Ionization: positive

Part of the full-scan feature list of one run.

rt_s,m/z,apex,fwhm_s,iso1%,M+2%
524,128.954,5.6e1,60,-,-
548,418.196,1.3e2,12,-,-
550,121.066,6.0e1,7,-,-
551,432.209,2.7e2,12,-,-
551,105.074,8.1e1,10,-,-
551,433.218,7.4e1,7,-,-
551,387.154,6.2e2,10,30,6
551,409.136,2.7e2,11,25,-
551,121.068,7.0e1,4,-,-
613,113.967,6.2e1,101,15,-
622,353.249,2.7e2,5,-,-
622,659.309,9.8e1,5,-,-
622,730.219,9.2e1,6,59,-
622,694.349,8.9e1,3,33,-
622,699.298,2.6e2,4,-,-
622,497.274,1.2e2,3,-,-
622,261.214,5.8e1,4,-,-
623,353.245,2.4e2,5,-,-
623,367.124,5.9e1,5,57,-
625,158.961,8.3e1,61,-,-
629,476.242,1.7e2,4,28,-
632,518.283,5.8e2,4,31,-
638,353.250,2.2e2,5,-,-
638,699.291,2.1e2,4,36,12
638,694.340,8.3e1,5,49,-
638,730.220,7.4e1,5,-,-
643,476.246,1.8e2,4,26,-
646,518.285,3.4e2,4,27,-
657,277.208,1.0e2,2,-,-
660,141.963,5.7e1,10,-,-
661,277.204,2.3e2,5,24,-
672,333.224,1.8e2,7,-,-
674,337.252,5.9e1,6,-,-
675,478.256,6.3e2,5,27,6
676,158.963,6.0e1,2,-,-
678,520.295,1.7e3,5,32,8
681,635.150,6.7e1,8,-,-
682,579.237,2.0e2,6,-,-
683,353.248,2.0e2,4,-,-
683,537.258,1.4e2,5,-,-
